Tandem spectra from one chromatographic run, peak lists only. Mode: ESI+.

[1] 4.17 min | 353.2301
mz,intensity
98.105,131
100.083,106
105.069,156
160.116,119
166.131,123
167.049,115
169.083,111
175.110,139
191.155,131
192.111,123
205.124,106
207.102,119
227.106,135
234.109,143
235.171,131
247.994,106
264.090,115
267.109,106
287.146,119
311.208,111
317.241,139
319.209,102
334.171,102
335.194,106
337.207,127
337.240,115
351.208,463
353.226,999

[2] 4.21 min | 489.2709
mz,intensity
114.104,271
125.093,423
127.081,296
135.117,440
155.103,262
159.098,364
181.114,271
181.151,262
199.090,279
209.085,271
209.121,313
225.124,279
227.126,432
235.103,305
240.076,279
245.139,466
250.143,330
265.144,381
279.213,330
283.154,999
301.164,483
435.246,296
443.272,271
451.274,279
451.307,517
455.246,398
471.253,432
487.344,271

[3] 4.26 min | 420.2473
mz,intensity
95.091,999
103.060,616
127.079,744
147.029,616
151.041,680
157.086,787
179.109,638
181.116,744
217.154,787
219.101,701
221.152,744
225.069,765
241.074,787
245.054,722
249.099,744
257.133,616
266.091,701
307.163,744
317.152,595
324.184,616
327.088,680
365.256,701
383.151,638
393.239,595
401.110,659
405.189,616
418.208,638
420.246,956

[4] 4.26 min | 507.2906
mz,intensity
111.141,270
125.102,246
131.088,295
141.089,254
157.091,319
184.084,319
203.032,254
207.140,246
209.085,270
217.157,270
221.116,262
227.121,303
232.121,287
249.158,295
249.184,254
253.132,262
257.178,328
265.192,385
325.175,344
340.124,262
348.192,254
437.289,270
469.251,303
473.271,352
480.509,336
488.355,254
505.268,532
507.292,999

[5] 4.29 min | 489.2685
mz,intensity
105.069,471
111.077,571
121.108,513
133.098,500
172.169,528
183.097,471
185.119,642
189.011,528
189.113,999
191.070,571
193.087,513
200.112,513
227.125,970
228.133,785
243.036,728
245.138,614
246.138,813
251.169,485
254.148,542
261.049,699
283.156,628
299.119,485
301.166,756
335.184,642
359.197,656
395.237,513
471.256,898
487.325,542

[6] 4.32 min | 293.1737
mz,intensity
83.047,232
93.073,256
95.084,456
97.065,232
99.084,304
107.085,280
117.091,200
119.087,256
123.145,248
127.108,192
135.083,224
140.106,216
149.077,192
150.095,216
151.041,296
161.121,240
163.071,208
177.042,216
183.097,296
201.125,232
212.166,200
235.130,320
246.113,248
264.143,232
270.066,256
274.166,200
275.210,272
293.172,999

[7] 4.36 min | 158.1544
mz,intensity
116.111,140
139.077,163
141.095,101
158.156,999

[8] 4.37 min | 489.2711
mz,intensity
97.104,434
107.085,170
109.121,184
159.118,170
163.114,269
167.068,231
181.128,170
189.120,170
203.149,165
205.127,160
209.119,269
217.152,155
227.128,999
228.110,151
229.130,292
243.030,217
245.136,325
253.183,174
261.108,349
279.118,155
283.155,344
293.069,198
301.161,528
313.199,259
332.162,198
453.247,495
471.256,862
487.248,203

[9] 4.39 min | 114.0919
mz,intensity
106.460,103
114.091,999

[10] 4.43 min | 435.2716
mz,intensity
99.044,94
109.054,100
163.070,100
167.071,247
172.113,115
175.157,121
179.109,94
181.127,94
219.100,112
219.140,97
227.125,166
241.142,109
245.136,112
268.151,118
315.116,106
320.214,97
377.873,112
381.261,106
383.240,157
390.217,109
397.227,118
399.242,214
401.256,115
402.256,145
426.158,97
433.220,281
433.257,314
435.269,999

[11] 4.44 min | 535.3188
mz,intensity
137.055,120
141.091,152
147.020,128
147.119,124
183.102,132
195.073,132
205.118,144
207.125,120
214.130,144
223.106,132
249.143,148
263.211,120
267.152,156
279.152,120
293.194,184
307.153,144
309.172,124
319.148,144
340.223,136
343.197,140
477.282,172
501.259,124
503.330,144
519.188,124
519.326,140
521.205,152
533.297,483
535.326,999

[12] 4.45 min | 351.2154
mz,intensity
105.070,225
107.083,177
119.088,248
149.084,142
150.126,195
176.980,148
179.151,148
197.080,142
199.108,219
200.069,142
207.101,160
209.124,160
216.137,171
231.184,207
249.148,183
253.153,189
286.208,177
289.177,171
293.088,142
295.207,171
303.124,207
307.247,148
332.220,142
333.160,378
333.206,266
333.250,201
349.210,201
351.213,999

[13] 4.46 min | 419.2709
mz,intensity
95.085,485
104.034,414
104.063,471
165.126,414
166.085,428
175.094,471
189.122,471
191.071,471
193.039,457
227.099,556
239.090,457
243.125,457
243.160,414
245.141,713
264.106,500
264.171,414
269.084,428
270.098,514
286.076,457
318.142,414
319.105,628
370.258,457
387.224,656
400.235,442
401.255,999
401.321,556
413.209,428
417.228,685

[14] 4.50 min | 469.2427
mz,intensity
97.100,184
125.097,268
138.128,149
139.042,159
153.089,154
155.086,154
163.093,179
173.134,169
177.129,149
183.100,174
207.099,159
207.139,194
230.096,149
230.117,159
243.085,209
249.149,169
261.107,467
265.189,149
271.101,154
293.163,159
343.181,164
365.218,154
415.228,159
433.293,234
449.287,164
467.225,249
467.263,273
469.242,999

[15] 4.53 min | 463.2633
mz,intensity
81.090,435
97.063,353
107.087,376
133.043,517
171.096,376
197.090,447
198.089,364
223.091,458
233.236,470
241.142,999
242.152,400
243.086,400
245.145,364
249.107,494
259.177,376
263.134,435
281.208,376
293.161,376
297.131,364
335.079,411
348.186,376
349.160,400
382.277,388
445.262,658
461.210,470
461.254,870
461.288,435
463.270,858

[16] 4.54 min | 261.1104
mz,intensity
113.056,223
133.043,128
133.091,189
151.078,149
159.078,364
165.130,169
166.121,196
193.099,203
207.140,115
226.135,115
227.055,230
228.905,67
235.080,182
245.112,162
249.125,209
261.113,999

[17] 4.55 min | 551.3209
mz,intensity
125.097,245
131.088,187
141.112,193
149.097,245
151.073,187
199.117,303
233.127,213
265.190,258
303.147,213
305.131,361
307.187,251
319.274,200
320.100,219
320.143,200
328.201,193
333.077,193
335.180,277
404.221,206
483.742,200
491.266,206
519.304,226
526.819,193
531.376,239
548.347,251
548.383,297
549.303,580
549.379,612
551.324,999

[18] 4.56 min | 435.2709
mz,intensity
127.074,73
164.138,78
173.118,92
185.083,82
189.118,78
190.104,75
195.096,80
205.158,87
211.076,71
211.146,73
218.099,71
219.140,75
222.009,71
225.137,73
227.103,78
229.144,207
245.136,73
249.143,94
267.151,90
269.212,87
283.138,73
322.187,75
335.191,73
345.200,68
399.240,151
419.294,73
433.254,351
435.270,999

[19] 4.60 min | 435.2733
mz,intensity
95.075,56
99.110,73
105.073,56
107.089,58
109.103,52
113.059,82
125.099,68
173.131,70
189.113,73
205.121,58
219.140,56
227.129,183
227.163,77
229.141,131
245.140,112
251.159,58
276.144,63
278.157,54
332.241,58
333.273,58
352.218,63
377.235,105
399.233,135
419.202,56
421.272,58
433.220,96
433.261,230
435.271,999

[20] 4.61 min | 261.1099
mz,intensity
109.102,63
111.081,90
113.065,95
139.103,194
143.110,122
155.069,99
157.104,99
158.139,154
161.134,127
167.108,90
173.027,68
203.093,108
204.144,118
207.077,122
208.138,163
209.125,86
215.056,154
225.145,95
225.181,72
241.050,113
243.182,59
244.195,77
261.110,999

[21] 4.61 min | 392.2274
mz,intensity
113.061,999
114.061,151
147.117,78
167.111,125
179.106,76
180.081,85
189.109,71
193.118,76
215.146,69
219.111,85
229.124,71
253.155,78
273.316,76
278.177,69
285.152,71
289.158,80
291.207,69
293.222,69
295.185,78
295.225,78
325.054,78
333.120,73
341.231,78
373.170,97
373.233,80
377.264,114
390.273,78
392.226,227

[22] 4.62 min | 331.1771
mz,intensity
99.044,537
99.084,281
113.061,999
114.051,190
135.116,239
139.115,198
145.083,256
149.060,438
167.057,198
171.076,239
177.135,198
191.086,264
197.118,206
201.148,190
207.065,239
219.179,239
225.136,190
261.067,190
261.218,223
267.153,248
269.124,231
293.213,305
295.121,206
295.181,272
295.232,289
296.190,190
301.201,322
311.205,198

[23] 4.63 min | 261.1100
mz,intensity
93.071,106
117.959,106
121.104,106
128.021,111
137.100,135
143.089,121
157.072,140
157.089,92
171.034,145
181.034,101
183.142,121
187.055,140
199.172,140
224.097,140
225.103,121
243.101,82
243.185,106
243.215,140
245.189,106
261.110,999

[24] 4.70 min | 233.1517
mz,intensity
100.048,159
107.087,149
137.130,118
150.100,133
181.122,143
199.147,113
206.151,113
229.918,164
230.048,67
233.151,999

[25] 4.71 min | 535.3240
mz,intensity
104.108,191
105.071,108
143.108,165
161.113,144
163.075,102
173.097,108
184.073,443
189.116,105
209.123,111
228.089,108
235.132,129
277.179,105
326.707,105
335.177,120
335.276,129
336.183,153
368.236,105
411.177,111
419.240,138
461.253,111
477.290,191
501.316,114
515.305,105
517.320,111
518.325,353
519.339,141
533.305,404
535.326,999

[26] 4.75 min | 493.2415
mz,intensity
93.073,107
124.113,70
137.105,72
137.130,132
165.178,74
171.111,83
179.040,83
181.122,72
191.111,74
192.032,88
197.115,72
208.156,81
212.085,76
213.089,72
219.108,83
233.164,88
261.105,72
275.166,74
279.158,88
283.158,81
337.230,86
362.230,74
457.359,79
458.296,81
477.272,72
491.299,125
491.398,79
493.241,999

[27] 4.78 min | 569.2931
mz,intensity
99.045,105
125.097,93
127.077,108
163.079,105
193.124,99
207.108,102
211.135,99
227.131,132
229.083,93
233.152,117
265.141,159
281.141,123
307.151,108
319.182,99
327.203,93
343.166,102
371.231,147
387.223,96
395.247,105
425.225,96
518.325,99
549.307,111
551.335,102
555.363,108
566.382,239
567.317,200
567.371,168
569.294,999

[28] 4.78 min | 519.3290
mz,intensity
99.049,88
125.098,104
135.077,101
153.077,93
166.100,110
179.142,93
191.093,93
194.160,88
216.074,88
227.142,88
283.170,104
305.151,99
310.209,90
328.138,110
331.234,142
346.294,104
360.183,104
363.213,134
403.209,120
419.232,112
461.279,118
467.310,93
500.301,148
502.207,90
503.332,107
507.486,90
517.316,348
519.328,999

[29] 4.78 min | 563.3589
mz,intensity
101.096,159
163.076,154
165.091,182
170.082,159
171.110,154
179.139,177
189.111,168
195.074,164
204.150,159
227.129,254
228.130,245
245.122,177
279.152,241
293.175,168
299.185,159
305.220,154
337.182,159
349.207,195
355.174,168
359.201,209
363.220,173
367.289,182
369.230,173
389.283,154
447.212,164
549.313,164
561.342,468
563.356,999

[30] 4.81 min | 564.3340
mz,intensity
113.069,540
125.093,567
131.081,432
143.098,418
177.082,418
183.103,445
205.123,418
219.134,432
245.071,729
269.135,688
277.155,472
277.191,526
278.139,418
293.116,432
317.211,581
319.192,567
337.107,540
403.244,472
405.261,553
447.232,472
447.275,634
505.301,742
511.348,526
519.294,445
545.354,648
548.320,445
561.336,999
562.346,931

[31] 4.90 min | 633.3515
mz,intensity
85.066,639
97.096,508
135.120,753
163.119,557
199.091,508
204.090,737
211.070,589
233.011,573
245.138,819
276.164,540
337.193,524
339.776,557
352.210,508
365.139,573
373.197,835
401.222,639
428.283,524
438.273,573
445.239,737
531.275,606
595.329,573
596.400,540
599.551,688
602.373,540
613.337,606
615.372,639
631.329,999
633.348,934

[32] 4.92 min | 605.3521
mz,intensity
97.100,699
137.051,390
143.105,549
169.135,390
183.105,410
189.113,599
227.126,769
261.134,399
277.178,739
279.207,410
285.209,390
289.186,380
323.217,399
370.317,360
387.240,619
399.192,500
408.256,450
417.245,759
445.239,549
541.343,390
569.292,460
584.350,429
587.339,479
588.348,479
602.387,410
603.356,979
603.392,999
603.528,399

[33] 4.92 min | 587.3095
mz,intensity
97.029,367
123.077,312
131.088,339
139.077,312
165.132,376
171.124,367
183.108,339
189.112,449
199.096,312
227.028,312
227.132,623
261.102,376
283.194,312
308.170,376
320.160,449
351.198,431
355.210,321
383.206,724
387.202,403
397.215,706
399.200,678
415.238,312
437.285,376
551.326,422
568.392,348
569.297,669
584.317,999
585.335,422

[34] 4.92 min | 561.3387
mz,intensity
125.094,254
157.092,283
171.095,346
172.108,258
175.097,425
189.112,645
211.132,333
213.112,549
227.126,712
228.132,296
245.143,308
355.209,849
369.221,316
373.221,712
374.220,300
383.208,279
387.238,479
401.214,724
402.216,437
415.229,545
416.239,283
525.310,986
526.315,325
543.318,937
544.323,266
545.329,246
559.324,566
561.333,999

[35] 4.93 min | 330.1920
mz,intensity
85.029,289
113.062,200
115.036,215
123.117,999
123.842,244
131.088,244
133.048,814
138.128,252
142.097,266
149.058,237
162.138,222
163.076,207
169.122,252
187.145,200
189.111,237
198.153,222
209.103,222
213.115,437
251.201,326
256.189,207
265.221,229
294.208,207
297.204,215
310.138,244
311.231,392
312.020,207
328.210,237
330.195,570

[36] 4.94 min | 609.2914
mz,intensity
93.072,314
95.035,314
121.064,527
125.095,287
141.097,305
187.093,361
196.068,389
204.101,305
221.120,305
233.187,314
241.152,314
251.124,361
257.073,296
279.194,370
293.181,370
293.231,314
363.246,296
365.202,389
369.237,444
401.123,361
401.231,296
421.240,370
465.204,333
555.312,435
600.829,314
607.328,426
607.419,333
609.291,999

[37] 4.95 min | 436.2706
mz,intensity
101.060,321
119.078,339
126.991,247
143.115,275
155.094,284
161.136,293
177.132,284
184.071,275
213.196,238
225.107,486
227.073,321
227.127,275
243.036,330
243.135,238
245.167,275
294.129,266
306.173,321
314.685,284
318.171,284
323.149,257
325.200,302
341.106,266
363.257,238
416.235,257
433.263,247
434.254,541
434.304,275
436.270,999

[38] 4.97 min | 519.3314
mz,intensity
83.051,202
128.078,220
133.099,297
139.113,202
143.072,220
184.077,226
195.124,208
209.145,220
225.073,196
235.153,196
245.158,202
248.192,184
255.215,184
261.141,196
291.173,208
299.083,184
305.182,190
319.153,184
342.192,214
432.295,208
435.667,208
459.238,190
459.281,196
462.265,226
485.276,202
504.362,196
517.304,470
519.325,999

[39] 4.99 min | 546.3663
mz,intensity
109.098,557
121.073,589
127.113,540
161.131,671
189.112,999
200.161,524
216.179,524
217.141,688
219.070,524
220.103,524
223.180,524
227.126,917
231.097,524
277.185,835
279.194,720
301.184,720
307.179,540
307.207,540
317.228,606
324.157,557
325.147,557
409.260,901
410.253,819
427.279,737
472.227,540
510.350,753
527.325,884
544.320,737

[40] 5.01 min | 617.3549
mz,intensity
83.052,443
127.106,392
187.099,379
190.110,379
223.099,493
225.147,443
227.128,999
237.127,405
249.146,379
273.138,405
286.138,493
309.233,392
319.184,430
321.226,379
378.094,417
379.156,443
393.197,493
411.250,379
415.230,531
439.251,531
501.279,455
527.242,480
581.332,847
597.324,708
599.332,417
614.345,392
615.387,569
617.363,582

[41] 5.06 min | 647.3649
mz,intensity
111.081,393
121.072,276
151.113,296
189.107,517
193.118,248
207.065,289
215.128,393
225.095,241
227.128,999
240.200,234
253.146,276
271.137,234
299.175,358
336.184,241
349.197,358
394.225,241
407.687,282
423.231,248
425.242,365
442.250,469
459.258,276
549.242,241
609.325,296
611.344,248
611.361,317
627.337,420
645.369,262
647.364,324

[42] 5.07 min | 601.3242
mz,intensity
123.081,215
141.092,211
151.112,117
169.085,172
170.087,124
187.097,397
189.107,264
199.136,120
227.127,999
228.110,143
228.131,156
243.122,228
245.138,211
320.132,127
339.185,117
395.200,143
397.186,160
397.221,342
413.219,901
414.216,133
415.235,127
416.289,127
583.314,800
584.315,238
585.324,163
598.353,166
599.354,182
599.403,150

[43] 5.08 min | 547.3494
mz,intensity
99.042,319
107.092,345
123.039,284
169.097,370
189.118,293
198.134,284
219.132,284
227.153,319
305.095,431
335.145,284
347.191,336
351.219,319
353.168,293
366.137,336
366.701,310
370.229,353
371.244,465
383.255,353
387.262,465
411.241,370
449.286,336
469.029,310
491.345,301
493.339,387
527.281,387
545.302,620
545.338,990
547.356,999

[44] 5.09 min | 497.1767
mz,intensity
93.076,88
97.065,102
108.131,116
127.113,125
135.080,105
141.052,102
145.105,119
159.118,91
175.137,122
181.125,128
194.107,91
205.136,97
221.113,125
247.146,108
248.154,91
252.158,88
267.160,97
296.200,88
367.228,97
381.094,227
382.102,94
436.166,102
445.247,114
463.337,94
464.241,97
479.282,94
494.307,133
497.177,999

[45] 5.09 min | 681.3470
mz,intensity
105.069,113
155.109,175
169.117,110
175.092,117
181.133,137
183.100,110
184.044,113
184.074,302
265.141,120
267.122,110
328.181,124
338.163,110
362.226,117
369.225,110
437.219,233
441.293,199
529.409,117
561.035,120
624.338,172
642.397,158
663.353,141
663.464,110
678.381,165
679.328,268
679.383,161
679.394,268
679.443,203
681.346,999

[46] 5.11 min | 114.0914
mz,intensity
96.080,122
114.091,999

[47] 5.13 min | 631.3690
mz,intensity
168.109,232
171.102,314
175.098,283
183.104,245
186.117,239
189.114,295
227.127,999
243.036,239
245.142,478
261.043,465
331.114,346
369.227,584
387.241,641
397.216,264
401.221,521
443.265,320
444.273,383
469.151,346
471.232,364
471.260,396
593.361,232
613.300,295
613.368,509
614.142,232
614.356,232
629.262,283
629.335,251
631.362,635

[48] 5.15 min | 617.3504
mz,intensity
91.082,457
111.083,560
135.077,467
171.103,700
181.123,336
189.109,681
227.047,411
227.129,943
245.136,317
277.158,308
291.183,308
299.187,355
331.165,327
373.256,355
377.195,308
411.257,383
412.242,411
414.257,355
415.233,756
424.257,345
429.250,981
581.335,999
583.313,355
597.332,327
599.342,812
600.350,317
614.242,345
615.333,327

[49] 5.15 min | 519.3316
mz,intensity
105.072,196
113.097,208
171.126,245
173.116,196
183.144,227
197.118,202
221.126,196
223.170,184
226.171,215
247.105,184
251.143,196
251.198,227
257.052,245
264.212,196
278.117,245
289.101,208
307.157,190
381.204,190
459.351,184
461.321,190
481.328,215
498.483,221
499.266,215
499.319,288
501.342,233
513.237,196
517.308,588
519.328,999

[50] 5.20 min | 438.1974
mz,intensity
109.106,91
125.095,81
141.102,78
155.066,94
157.089,88
165.124,88
170.126,84
177.132,91
181.122,88
209.147,91
223.152,91
232.060,97
237.114,88
241.151,104
253.182,91
277.221,97
283.258,120
293.194,94
303.069,91
303.125,81
305.167,94
306.176,81
356.258,104
369.202,104
403.291,94
404.247,88
436.281,334
438.198,999

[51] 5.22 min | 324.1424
mz,intensity
97.102,193
107.085,226
115.034,242
115.066,266
121.101,306
123.077,210
123.097,250
123.119,234
133.102,274
141.093,226
145.119,193
155.035,282
173.119,250
211.100,201
221.064,185
221.123,210
225.130,210
237.112,226
245.071,201
257.086,234
261.190,218
277.141,999
279.191,210
287.168,193
305.182,274
306.167,258
307.182,258
307.356,185

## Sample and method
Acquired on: maXis
This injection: method: reverse phase C18, positive ESI, Maxis Impact II; run type: blank
Study: Lululemon clothes study
Keywords: clothes, beauty
MassIVE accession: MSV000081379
